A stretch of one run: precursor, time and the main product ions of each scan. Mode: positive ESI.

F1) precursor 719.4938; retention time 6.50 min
86.0957 ... 6 | 89.0586 ... 7 | 207.9436 ... 7 | 242.2756 ... 4 | 341.2820 ... 6 | 363.9330 ... 5 | 446.6837 ... 12 | 473.2061 ... 4 | 485.4630 ... 10 | 658.9990 ... 6 | 663.3931 ... 4 | 673.9396 ... 5 | 677.4536 ... 4 | 699.3513 ... 6 | 706.5686 ... 7 | 717.7299 ... 6 | 719.4921 ... 100

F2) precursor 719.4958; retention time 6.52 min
117.0902 ... 9 | 133.0847 ... 6 | 177.1185 ... 7 | 231.0369 ... 5 | 240.1284 ... 6 | 339.2961 ... 6 | 339.3250 ... 6 | 382.7424 ... 5 | 445.2240 ... 5 | 450.7292 ... 7 | 503.3221 ... 5 | 527.3215 ... 4 | 571.0071 ... 5 | 612.3258 ... 4 | 665.3860 ... 5 | 697.5972 ... 7 | 704.0240 ... 5 | 715.5413 ... 12 | 716.5266 ... 5 | 717.1882 ... 4 | 719.4962 ... 100

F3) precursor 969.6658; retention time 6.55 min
117.0893 ... 7 | 226.0033 ... 9 | 239.9121 ... 6 | 289.1745 ... 7 | 466.3569 ... 10 | 497.1200 ... 7 | 547.3333 ... 5 | 660.8393 ... 9 | 702.2672 ... 5 | 714.0028 ... 7 | 837.2471 ... 6 | 868.8257 ... 6 | 874.0432 ... 10 | 890.0000 ... 6 | 931.0236 ... 8 | 932.5515 ... 6 | 947.8442 ... 8 | 966.6631 ... 5 | 966.7250 ... 6 | 967.5109 ... 5 | 969.6757 ... 100

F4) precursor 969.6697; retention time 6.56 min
159.1356 ... 8 | 184.0697 ... 8 | 199.1398 ... 7 | 349.2484 ... 8 | 357.0210 ... 5 | 390.2588 ... 6 | 421.1108 ... 7 | 795.7045 ... 6 | 841.9828 ... 8 | 845.9513 ... 7 | 933.8911 ... 5 | 965.0532 ... 5 | 965.1157 ... 5 | 965.6935 ... 5 | 966.3784 ... 7 | 966.4717 ... 6 | 967.2426 ... 5 | 968.0262 ... 5 | 969.6761 ... 100

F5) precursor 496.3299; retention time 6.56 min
87.0433 ... 4 | 117.0894 ... 12 | 175.1367 ... 9 | 233.1698 ... 5 | 242.2861 ... 6 | 245.0053 ... 5 | 285.8521 ... 6 | 319.1383 ... 6 | 339.0064 ... 8 | 437.1975 ... 8 | 456.9823 ... 5 | 494.2080 ... 6 | 496.3334 ... 100

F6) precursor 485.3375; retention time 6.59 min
109.1029 ... 45 | 117.0899 ... 100 | 135.1001 ... 32 | 168.0632 ... 22 | 175.1365 ... 46 | 231.2081 ... 24 | 233.1801 ... 24 | 251.1954 ... 33 | 283.1808 ... 37 | 284.1659 ... 29 | 284.9096 ... 24 | 294.2050 ... 22 | 354.9986 ... 29 | 367.2851 ... 32 | 377.9753 ... 27 | 385.2814 ... 24 | 442.1931 ... 39 | 445.2670 ... 24 | 465.3854 ... 23 | 469.3072 ... 27 | 482.4034 ... 32 | 483.2277 ... 34

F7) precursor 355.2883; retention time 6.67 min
78.0040 ... 9 | 83.0886 ... 9 | 86.0956 ... 9 | 89.0416 ... 8 | 141.1052 ... 9 | 157.1194 ... 8 | 191.0284 ... 6 | 206.1697 ... 9 | 229.1016 ... 7 | 266.2219 ... 7 | 283.9150 ... 14 | 293.2228 ... 5 | 331.2913 ... 23 | 353.2287 ... 8 | 355.2841 ... 100

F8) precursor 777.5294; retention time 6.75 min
149.1360 ... 6 | 159.0802 ... 7 | 159.1234 ... 4 | 177.0166 ... 5 | 187.1085 ... 4 | 205.8719 ... 12 | 241.1513 ... 5 | 327.0036 ... 7 | 378.2738 ... 4 | 415.0348 ... 5 | 439.2455 ... 4 | 480.3170 ... 5 | 511.3582 ... 5 | 534.9879 ... 6 | 587.3980 ... 6 | 626.0891 ... 5 | 700.2013 ... 5 | 731.3253 ... 5 | 733.0101 ... 5 | 736.4753 ... 7 | 737.5330 ... 5 | 773.6033 ... 8 | 774.4222 ... 5 | 774.5795 ... 7 | 775.5684 ... 5 | 777.5309 ... 100

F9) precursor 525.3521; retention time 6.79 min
81.0333 ... 8 | 101.0996 ... 7 | 117.0916 ... 11 | 133.0872 ... 7 | 183.2135 ... 6 | 186.1237 ... 17 | 211.0205 ... 9 | 215.1430 ... 11 | 215.1767 ... 5 | 216.1667 ... 6 | 233.1823 ... 10 | 244.1667 ... 14 | 255.1641 ... 8 | 283.1801 ... 6 | 327.2038 ... 16 | 328.2110 ... 6 | 352.7332 ... 8 | 367.7966 ... 5 | 445.2119 ... 8 | 447.2932 ... 8 | 465.9478 ... 6 | 505.3318 ... 7 | 506.3258 ... 8 | 509.4079 ... 30 | 510.3674 ... 7 | 514.8651 ... 7 | 523.3825 ... 7 | 525.3508 ... 100

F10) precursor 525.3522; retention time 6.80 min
117.0899 ... 10 | 118.0914 ... 5 | 133.0905 ... 11 | 134.0875 ... 3 | 194.1424 ... 7 | 200.0905 ... 5 | 221.1393 ... 5 | 242.2809 ... 8 | 273.1526 ... 4 | 303.2060 ... 6 | 327.2012 ... 11 | 328.2202 ... 3 | 349.2564 ... 4 | 382.2495 ... 4 | 387.2660 ... 5 | 391.3181 ... 3 | 429.2870 ... 3 | 466.3709 ... 4 | 476.9776 ... 3 | 482.9968 ... 4 | 495.8217 ... 3 | 497.8291 ... 4 | 505.3275 ... 3 | 509.4022 ... 23 | 510.4008 ... 12 | 523.3994 ... 9 | 525.3505 ... 100

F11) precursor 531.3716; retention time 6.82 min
153.0882 ... 70 | 261.0379 ... 63 | 349.0506 ... 67 | 449.3387 ... 63 | 493.1037 ... 100 | 529.1370 ... 53 | 529.2820 ... 67 | 529.3290 ... 90

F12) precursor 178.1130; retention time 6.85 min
119.0512 ... 100 | 120.0519 ... 61

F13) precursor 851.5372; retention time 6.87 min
87.0462 ... 10 | 160.0419 ... 4 | 184.0694 ... 4 | 204.1253 ... 5 | 255.1534 ... 4 | 261.1666 ... 5 | 298.2531 ... 4 | 331.1717 ... 5 | 406.2560 ... 5 | 429.8652 ... 5 | 474.2334 ... 3 | 502.1979 ... 3 | 512.7679 ... 5 | 519.2222 ... 3 | 521.2384 ... 6 | 561.0229 ... 4 | 566.5524 ... 4 | 641.8196 ... 4 | 759.5242 ... 3 | 773.9207 ... 4 | 793.9711 ... 3 | 805.5270 ... 8 | 805.5646 ... 7 | 824.9282 ... 7 | 828.0154 ... 4 | 830.9169 ... 4 | 847.5976 ... 10 | 851.5303 ... 100

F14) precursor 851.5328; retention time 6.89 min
83.0839 ... 10 | 87.0385 ... 8 | 162.9060 ... 6 | 180.0687 ... 9 | 203.1235 ... 7 | 205.1906 ... 6 | 311.2885 ... 6 | 331.2170 ... 9 | 473.2791 ... 5 | 480.3616 ... 5 | 518.2952 ... 7 | 611.3167 ... 7 | 687.9534 ... 5 | 689.4569 ... 6 | 690.3716 ... 6 | 721.0469 ... 9 | 780.0732 ... 7 | 805.5010 ... 13 | 805.5419 ... 30 | 806.5452 ... 13 | 806.9987 ... 6 | 807.5052 ... 7 | 833.2407 ... 7 | 836.0676 ... 6 | 846.5896 ... 6 | 847.6597 ... 5 | 848.5991 ... 6 | 851.5439 ... 100

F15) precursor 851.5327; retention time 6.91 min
87.0429 ... 10 | 183.0545 ... 5 | 283.2721 ... 6 | 300.2651 ... 4 | 356.2512 ... 5 | 400.2394 ... 4 | 421.2129 ... 4 | 524.5368 ... 6 | 547.4742 ... 4 | 559.5196 ... 4 | 671.8434 ... 7 | 691.0416 ... 4 | 702.4701 ... 6 | 705.4632 ... 5 | 792.9703 ... 5 | 793.4993 ... 4 | 805.5141 ... 10 | 806.5352 ... 11 | 808.0036 ... 6 | 820.5370 ... 6 | 823.5369 ... 4 | 834.2745 ... 6 | 847.3569 ... 5 | 847.5952 ... 4 | 848.5957 ... 8 | 849.1180 ... 4 | 849.3416 ... 5 | 851.5347 ... 100

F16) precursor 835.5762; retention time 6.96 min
128.0692 ... 11 | 186.1460 ... 11 | 282.2742 ... 6 | 309.1758 ... 7 | 328.1717 ... 6 | 335.1020 ... 7 | 369.3356 ... 8 | 371.0975 ... 7 | 442.2344 ... 9 | 504.8011 ... 7 | 535.3666 ... 7 | 613.0630 ... 6 | 791.0118 ... 5 | 793.5262 ... 9 | 797.8579 ... 6 | 817.2489 ... 5 | 819.4120 ... 5 | 831.5609 ... 10 | 831.6257 ... 6 | 832.2029 ... 8 | 832.6089 ... 6 | 835.5778 ... 100

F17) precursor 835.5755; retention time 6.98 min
168.1092 ... 10 | 171.1152 ... 7 | 216.1657 ... 7 | 255.0572 ... 8 | 349.2654 ... 8 | 355.2004 ... 7 | 407.1912 ... 5 | 407.2790 ... 6 | 487.3227 ... 5 | 511.3509 ... 6 | 569.3189 ... 5 | 573.2464 ... 7 | 607.3842 ... 7 | 670.9079 ... 6 | 715.3929 ... 6 | 720.4469 ... 5 | 830.4636 ... 5 | 832.6211 ... 5 | 833.3305 ... 7 | 835.5818 ... 100

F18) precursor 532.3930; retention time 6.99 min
101.0975 ... 8 | 115.0746 ... 18 | 117.0919 ... 100 | 137.1077 ... 15 | 146.1154 ... 12 | 159.1400 ... 6 | 173.1128 ... 5 | 175.1068 ... 5 | 175.1388 ... 23 | 204.1524 ... 18 | 211.2295 ... 5 | 233.1755 ... 25 | 262.1914 ... 5 | 291.2183 ... 13 | 347.2441 ... 5 | 349.2503 ... 5 | 388.1996 ... 5 | 407.3022 ... 7 | 444.3012 ... 7 | 488.3391 ... 8 | 504.7621 ... 6 | 507.7876 ... 5 | 530.4451 ... 4 | 532.3941 ... 18

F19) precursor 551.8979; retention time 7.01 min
80.9455 ... 32 | 99.0820 ... 41 | 117.0927 ... 42 | 167.0627 ... 29 | 175.1344 ... 76 | 185.0970 ... 46 | 186.1174 ... 100 | 215.1441 ... 42 | 235.1422 ... 47 | 244.1620 ... 42 | 255.2308 ... 54 | 264.1764 ... 49 | 283.2460 ... 44 | 291.2258 ... 36 | 295.9274 ... 31 | 357.7706 ... 53 | 371.2436 ... 64 | 470.2241 ... 39 | 479.2057 ... 46 | 494.9984 ... 39 | 525.3484 ... 61

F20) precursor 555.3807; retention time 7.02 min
81.0311 ... 79 | 97.0631 ... 97 | 118.0896 ... 67 | 171.0821 ... 58 | 184.9839 ... 76 | 233.1794 ... 73 | 244.1667 ... 91 | 246.8431 ... 52 | 283.0247 ... 82 | 332.2273 ... 70 | 354.9864 ... 76 | 371.3004 ... 94 | 436.2256 ... 73 | 503.3156 ... 64 | 550.9740 ... 61 | 552.4836 ... 100 | 553.2687 ... 79 | 553.3234 ... 48 | 553.5341 ... 73

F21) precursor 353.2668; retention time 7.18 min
75.0259 ... 8 | 77.0041 ... 6 | 99.1077 ... 12 | 103.0404 ... 9 | 113.0754 ... 9 | 117.0705 ... 19 | 131.0942 ... 12 | 135.0871 ... 12 | 148.0854 ... 8 | 161.0959 ... 11 | 215.1912 ... 7 | 237.1833 ... 5 | 241.1946 ... 11 | 251.2788 ... 10 | 283.2495 ... 6 | 289.2576 ... 9 | 293.2886 ... 16 | 303.0619 ... 8 | 303.2994 ... 6 | 310.3084 ... 6 | 313.2926 ... 19 | 314.3008 ... 10 | 330.3066 ... 12 | 331.3038 ... 79 | 332.0325 ... 15 | 332.2937 ... 6 | 351.1941 ... 5 | 353.2691 ... 100

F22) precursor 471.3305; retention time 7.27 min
97.1008 ... 11 | 145.0887 ... 5 | 158.1126 ... 7 | 175.1327 ... 6 | 207.9393 ... 6 | 216.0839 ... 7 | 353.1476 ... 6 | 354.9494 ... 8 | 412.8193 ... 9 | 437.3698 ... 6 | 453.3259 ... 6 | 469.3012 ... 6 | 471.3286 ... 100

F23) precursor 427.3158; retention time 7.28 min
138.0674 ... 96 | 171.0074 ... 75 | 175.1302 ... 100 | 216.0940 ... 82 | 311.1445 ... 71 | 351.3028 ... 96 | 422.6535 ... 71

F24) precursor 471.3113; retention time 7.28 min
140.9014 ... 58 | 156.0350 ... 60 | 176.9407 ... 44 | 251.0483 ... 64 | 336.1981 ... 40 | 375.2091 ... 47 | 425.3284 ... 58 | 451.3432 ... 40 | 468.3186 ... 36 | 468.4264 ... 100 | 468.5197 ... 71 | 468.8270 ... 67 | 469.3256 ... 44

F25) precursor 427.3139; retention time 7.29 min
99.0836 ... 81 | 128.1048 ... 86 | 159.0950 ... 76 | 189.0091 ... 45 | 334.3905 ... 64 | 385.0148 ... 60 | 389.2867 ... 52 | 403.7535 ... 57 | 409.2940 ... 48 | 425.1304 ... 45 | 425.2122 ... 100 | 425.2953 ... 45

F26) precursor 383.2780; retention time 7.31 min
95.0886 ... 7 | 145.1351 ... 7 | 175.1376 ... 9 | 185.0790 ... 7 | 281.2979 ... 8 | 282.2729 ... 10 | 311.8535 ... 7 | 322.3093 ... 5 | 353.2896 ... 6 | 364.2540 ... 8 | 367.2304 ... 10 | 381.3356 ... 7 | 381.4148 ... 6 | 383.2770 ... 100

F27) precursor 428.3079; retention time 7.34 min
93.0684 ... 27 | 133.1033 ... 33 | 168.0334 ... 19 | 193.1041 ... 21 | 242.2970 ... 32 | 269.1537 ... 28 | 383.7894 ... 18 | 384.7402 ... 25 | 407.2935 ... 17 | 413.2678 ... 21 | 418.7146 ... 45 | 426.3906 ... 20 | 428.3032 ... 100

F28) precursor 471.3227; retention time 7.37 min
99.9859 ... 62 | 121.1008 ... 85 | 135.1140 ... 62 | 170.1180 ... 62 | 235.9598 ... 56 | 285.8170 ... 77 | 302.8286 ... 56 | 316.8515 ... 85 | 419.2239 ... 100 | 424.3293 ... 62 | 441.8401 ... 74 | 452.2176 ... 44 | 468.4248 ... 54

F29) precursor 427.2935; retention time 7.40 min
123.1168 ... 100 | 168.9515 ... 83 | 310.0910 ... 83 | 383.3339 ... 70 | 404.7538 ... 53 | 408.3610 ... 70 | 410.3949 ... 90 | 410.7446 ... 80

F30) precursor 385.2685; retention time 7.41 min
85.1005 ... 9 | 115.0416 ... 11 | 121.0999 ... 7 | 175.1370 ... 10 | 242.1301 ... 9 | 265.8973 ... 7 | 347.2513 ... 4 | 359.3275 ... 8 | 368.3964 ... 6 | 377.8113 ... 7 | 381.0479 ... 5 | 383.2769 ... 100 | 385.2676 ... 13

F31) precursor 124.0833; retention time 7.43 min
83.0583 ... 6 | 124.0869 ... 100

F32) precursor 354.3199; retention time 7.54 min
75.0286 ... 13 | 77.0039 ... 25 | 95.0100 ... 4 | 96.0183 ... 7 | 99.0624 ... 4 | 118.0791 ... 6 | 131.0880 ... 17 | 143.0877 ... 5 | 147.0841 ... 12 | 149.1043 ... 11 | 163.0723 ... 5 | 177.1070 ... 11 | 219.1815 ... 7 | 296.3011 ... 7 | 313.1783 ... 7 | 313.2974 ... 23 | 314.3055 ... 6 | 315.1087 ... 5 | 329.2907 ... 6 | 331.3032 ... 100 | 332.3136 ... 26 | 333.2971 ... 9 | 334.2979 ... 5 | 338.3415 ... 8 | 349.3129 ... 14 | 351.3040 ... 5 | 354.3191 ... 42

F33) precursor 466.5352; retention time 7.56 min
101.0937 ... 10 | 107.0699 ... 6 | 201.1684 ... 15 | 227.0322 ... 6 | 242.2896 ... 9 | 299.6840 ... 14 | 363.1860 ... 7 | 431.0854 ... 8 | 439.8420 ... 6 | 466.5357 ... 100

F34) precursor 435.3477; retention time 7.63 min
80.9687 ... 5 | 98.9835 ... 100 | 100.0834 ... 9 | 103.0402 ... 6 | 116.9951 ... 22 | 129.0934 ... 5 | 228.9995 ... 5 | 267.1707 ... 12 | 285.1763 ... 7 | 334.1920 ... 6 | 417.2909 ... 5 | 433.2931 ... 4

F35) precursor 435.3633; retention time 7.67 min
85.1020 ... 5 | 98.9836 ... 100 | 116.9952 ... 5 | 159.0004 ... 4 | 257.0588 ... 8 | 267.1689 ... 10

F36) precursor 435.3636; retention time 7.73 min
98.9827 ... 100 | 116.9930 ... 10 | 201.1680 ... 7 | 215.0690 ... 4 | 283.2304 ... 4

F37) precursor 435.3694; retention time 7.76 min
98.9843 ... 100 | 116.9954 ... 13 | 140.9619 ... 6 | 195.9908 ... 4 | 267.1735 ... 31 | 390.0852 ... 4

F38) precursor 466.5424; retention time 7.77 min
192.0182 ... 9 | 201.1537 ... 12 | 227.0413 ... 11 | 321.0347 ... 5 | 336.1935 ... 8 | 349.3145 ... 6 | 371.2133 ... 8 | 390.8253 ... 8 | 407.2408 ... 7 | 415.7449 ... 8 | 442.2140 ... 6 | 463.0229 ... 6 | 466.5388 ... 100

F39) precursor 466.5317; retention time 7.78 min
124.0336 ... 6 | 126.0181 ... 5 | 155.1266 ... 10 | 223.0732 ... 7 | 225.8093 ... 4 | 267.0176 ... 5 | 283.1773 ... 6 | 284.1763 ... 7 | 286.0051 ... 5 | 287.9802 ... 5 | 349.2276 ... 10 | 357.0614 ... 4 | 405.3027 ... 4 | 423.3532 ... 8 | 464.4430 ... 7 | 466.5322 ... 100

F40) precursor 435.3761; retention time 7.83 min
98.9836 ... 100 | 116.9923 ... 20 | 178.9981 ... 5 | 197.0117 ... 17 | 232.9990 ... 5 | 267.1833 ... 4 | 400.3381 ... 4 | 410.2933 ... 5 | 411.2548 ... 8 | 433.3090 ... 6

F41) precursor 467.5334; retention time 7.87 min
177.1180 ... 100 | 224.0720 ... 64 | 226.0358 ... 64 | 248.1680 ... 68 | 327.2971 ... 93 | 342.2777 ... 68 | 384.2267 ... 61 | 422.3527 ... 75 | 439.8409 ... 64 | 450.2564 ... 71 | 465.1491 ... 61 | 465.3784 ... 100

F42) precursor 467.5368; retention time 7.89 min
126.0158 ... 15 | 155.9840 ... 10 | 226.8222 ... 13 | 227.2073 ... 9 | 236.0910 ... 7 | 239.1529 ... 10 | 324.2843 ... 9 | 360.8706 ... 8 | 451.9435 ... 11 | 467.5409 ... 100

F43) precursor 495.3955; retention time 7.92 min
89.0583 ... 57 | 98.9815 ... 67 | 267.1730 ... 100 | 311.2547 ... 64 | 425.1053 ... 45 | 435.3562 ... 48 | 436.3695 ... 48 | 447.1237 ... 45 | 451.3652 ... 52 | 465.3830 ... 67 | 493.2834 ... 52

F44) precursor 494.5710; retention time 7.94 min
98.9866 ... 5 | 171.1359 ... 8 | 175.1535 ... 9 | 197.0783 ... 8 | 223.2045 ... 7 | 260.8889 ... 7 | 283.1762 ... 11 | 413.8939 ... 9 | 415.2869 ... 6 | 435.3563 ... 7 | 436.3695 ... 8 | 446.6972 ... 5 | 457.3645 ... 5 | 466.3577 ... 7 | 480.7133 ... 9 | 492.4342 ... 7 | 492.5488 ... 17 | 492.6905 ... 6 | 494.5661 ... 100

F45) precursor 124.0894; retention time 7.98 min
123.0879 ... 5 | 124.0190 ... 5 | 124.0369 ... 13 | 124.0869 ... 100

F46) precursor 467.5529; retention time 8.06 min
85.0968 ... 66 | 131.0382 ... 100 | 162.9102 ... 63 | 169.0814 ... 45 | 181.0850 ... 50 | 223.0655 ... 50 | 239.1542 ... 87 | 242.2844 ... 74 | 245.1580 ... 47 | 354.3323 ... 61 | 356.1799 ... 87 | 413.7245 ... 45 | 421.7344 ... 74

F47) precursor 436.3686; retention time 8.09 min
98.9838 ... 100 | 116.9945 ... 10

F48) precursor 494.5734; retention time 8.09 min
85.1006 ... 64 | 98.9828 ... 100 | 175.1134 ... 25 | 199.0974 ... 26 | 219.0947 ... 26 | 221.1344 ... 20 | 239.1523 ... 27 | 267.1738 ... 25 | 268.1829 ... 30 | 268.2973 ... 35 | 347.1628 ... 25 | 366.0605 ... 18 | 439.7354 ... 26 | 452.6928 ... 23 | 454.5345 ... 25 | 468.8255 ... 31

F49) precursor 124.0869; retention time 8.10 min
83.0621 ... 11 | 124.0867 ... 100

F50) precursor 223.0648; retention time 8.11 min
96.9373 ... 18 | 125.0854 ... 21 | 132.9582 ... 25 | 137.9602 ... 45 | 140.0626 ... 15 | 141.9425 ... 33 | 149.1327 ... 20 | 152.0885 ... 22 | 153.9621 ... 25 | 154.9829 ... 26 | 155.9732 ... 37 | 156.9713 ... 22 | 159.9366 ... 19 | 160.9564 ... 23 | 166.0919 ... 15 | 167.1081 ... 16 | 175.9612 ... 15 | 177.9571 ... 21 | 186.8798 ... 14 | 190.9986 ... 36 | 192.0016 ... 15 | 200.9758 ... 100 | 209.0148 ... 49 | 212.0153 ... 21

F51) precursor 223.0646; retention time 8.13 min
107.0822 ... 8 | 128.9595 ... 10 | 141.9350 ... 8 | 153.9572 ... 6 | 156.9787 ... 6 | 157.9908 ... 12 | 161.9489 ... 5 | 162.0791 ... 7 | 167.0520 ... 5 | 169.1596 ... 11 | 177.9574 ... 6 | 182.9611 ... 7 | 191.0051 ... 11 | 195.9934 ... 8 | 199.9981 ... 10 | 200.9706 ... 22 | 207.0368 ... 22 | 208.0385 ... 10 | 209.0124 ... 18 | 210.0134 ... 5 | 223.0618 ... 100

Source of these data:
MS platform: maXis
Study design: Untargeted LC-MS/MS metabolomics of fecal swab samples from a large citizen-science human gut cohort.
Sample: run type: blank
Dataset: AmericanGut3K dataset
Tags: Fecal
